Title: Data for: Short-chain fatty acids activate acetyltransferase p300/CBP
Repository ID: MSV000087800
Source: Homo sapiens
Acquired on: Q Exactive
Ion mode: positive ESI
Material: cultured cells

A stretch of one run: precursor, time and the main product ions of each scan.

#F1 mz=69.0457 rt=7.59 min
#mass/charge	intensity
68.9981	0.23
69.0458	1.00

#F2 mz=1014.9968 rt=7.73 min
#mass/charge	intensity
97.0294	0.06
136.0623	1.00
137.0661	0.06
348.0713	0.11
410.0282	0.26
428.0359	0.13
508.0050	0.07

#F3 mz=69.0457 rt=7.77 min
#mass/charge	intensity
57.0645	0.01
69.0458	1.00

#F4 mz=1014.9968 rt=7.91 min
#mass/charge	intensity
97.0291	0.06
136.0624	1.00
348.0692	0.10
410.0267	0.32
411.0289	0.03
428.0365	0.13

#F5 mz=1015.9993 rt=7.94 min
#mass/charge	intensity
97.0293	0.08
136.0625	1.00
137.0665	0.04
348.0707	0.10
410.0266	0.33
411.0273	0.05
428.0384	0.14
508.0017	0.06

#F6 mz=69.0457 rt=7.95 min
#mass/charge	intensity
68.9981	0.22
69.0458	1.00

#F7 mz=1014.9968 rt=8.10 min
#mass/charge	intensity
97.0293	0.05
136.0625	1.00
348.0714	0.10
410.0264	0.29
428.0383	0.12

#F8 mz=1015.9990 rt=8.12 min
#mass/charge	intensity
97.0290	0.07
136.0625	1.00
137.0660	0.05
348.0714	0.12
410.0269	0.26
428.0370	0.16
508.0056	0.04

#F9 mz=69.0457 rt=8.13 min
#mass/charge	intensity
50.8984	0.01
69.0458	1.00

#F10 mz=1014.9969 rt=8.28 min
#mass/charge	intensity
92.0453	0.03
97.0291	0.07
136.0625	1.00
137.0664	0.04
348.0714	0.10
410.0269	0.34
428.0387	0.11
508.0040	0.05

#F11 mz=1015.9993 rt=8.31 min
#mass/charge	intensity
92.0432	0.06
97.0292	0.07
136.0625	1.00
348.0714	0.10
410.0274	0.29
428.0383	0.16
508.0028	0.05

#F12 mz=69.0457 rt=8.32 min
#mass/charge	intensity
68.9982	0.24
69.0458	1.00

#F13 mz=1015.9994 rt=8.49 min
#mass/charge	intensity
97.0291	0.05
136.0625	1.00
137.0657	0.05
348.0720	0.08
410.0268	0.28
428.0369	0.15

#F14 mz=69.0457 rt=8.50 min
#mass/charge	intensity
56.9636	0.01
69.0458	1.00

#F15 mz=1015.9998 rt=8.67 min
#mass/charge	intensity
97.0292	0.06
136.0626	1.00
137.0657	0.06
348.0692	0.10
410.0269	0.28
411.0289	0.06
428.0376	0.15

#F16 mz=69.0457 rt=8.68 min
#mass/charge	intensity
68.9982	0.20
69.0458	1.00

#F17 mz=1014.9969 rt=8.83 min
#mass/charge	intensity
97.0291	0.06
136.0625	1.00
137.0656	0.05
348.0727	0.09
410.0271	0.28
428.0359	0.15
508.0029	0.05

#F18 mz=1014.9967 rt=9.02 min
#mass/charge	intensity
97.0289	0.03
136.0624	1.00
348.0703	0.10
410.0269	0.29
428.0389	0.15

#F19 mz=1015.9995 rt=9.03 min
#mass/charge	intensity
97.0289	0.03
136.0625	1.00
348.0713	0.07
410.0269	0.30
428.0368	0.13

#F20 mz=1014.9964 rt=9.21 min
#mass/charge	intensity
97.0291	0.08
136.0624	1.00
348.0709	0.11
410.0271	0.31
411.0276	0.03
428.0392	0.14
508.0027	0.03

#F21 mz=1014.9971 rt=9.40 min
#mass/charge	intensity
82.9755	0.03
92.0401	0.04
92.0449	0.05
97.0292	0.05
136.0624	1.00
348.0701	0.07
410.0276	0.36
428.0344	0.11
787.4816	0.03
793.3397	0.03

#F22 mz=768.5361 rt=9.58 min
#mass/charge	intensity
136.0624	0.05
184.0745	0.04
261.1274	0.18
376.2604	1.00
377.2634	0.20

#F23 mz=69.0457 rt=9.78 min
#mass/charge	intensity
68.9982	0.16
69.0458	1.00

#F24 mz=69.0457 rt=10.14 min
#mass/charge	intensity
68.9981	0.16
69.0458	1.00

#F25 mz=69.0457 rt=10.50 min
#mass/charge	intensity
68.9982	0.18
69.0458	1.00

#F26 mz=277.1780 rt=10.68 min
#mass/charge	intensity
85.0293	0.09
129.0188	0.06
133.0501	0.11
157.0500	1.00
158.0532	0.07

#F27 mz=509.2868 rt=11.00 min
#mass/charge	intensity
136.0625	0.36
137.0657	0.04
184.0737	0.06
509.2888	1.00

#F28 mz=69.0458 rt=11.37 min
#mass/charge	intensity
68.9982	0.16
69.0458	1.00

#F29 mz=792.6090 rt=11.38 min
#mass/charge	intensity
86.0971	0.05
92.0422	0.12
110.9264	0.03
130.1598	0.80
138.9235	0.03
146.8480	0.03
184.0743	1.00
238.0293	0.03
248.0735	0.03
488.5295	0.04
615.1836	0.04

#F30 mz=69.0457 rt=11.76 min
#mass/charge	intensity
68.9982	0.20
69.0458	1.00

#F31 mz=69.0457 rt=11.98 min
#mass/charge	intensity
68.9982	0.21
69.0458	1.00

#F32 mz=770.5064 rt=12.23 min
#mass/charge	intensity
86.0972	0.17
92.0430	0.12
144.0545	0.03
154.0907	0.03
162.9556	0.11
184.0742	1.00

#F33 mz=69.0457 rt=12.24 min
#mass/charge	intensity
68.9982	0.21
69.0458	1.00

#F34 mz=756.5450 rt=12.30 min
#mass/charge	intensity
86.0973	0.13
146.9822	0.13
184.0741	1.00

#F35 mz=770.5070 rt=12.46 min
#mass/charge	intensity
86.0972	0.19
92.0408	0.07
92.0464	0.06
129.0663	0.03
162.9561	0.12
184.0741	1.00
185.0781	0.05
441.5038	0.03
502.0986	0.04

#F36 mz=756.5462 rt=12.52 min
#mass/charge	intensity
86.0974	0.11
146.9823	0.13
184.0741	1.00

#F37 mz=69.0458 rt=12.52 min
#mass/charge	intensity
62.0323	0.01
69.0458	1.00

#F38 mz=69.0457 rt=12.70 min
#mass/charge	intensity
60.0707	0.01
69.0458	1.00

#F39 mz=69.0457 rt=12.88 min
#mass/charge	intensity
68.9981	0.20
69.0457	1.00
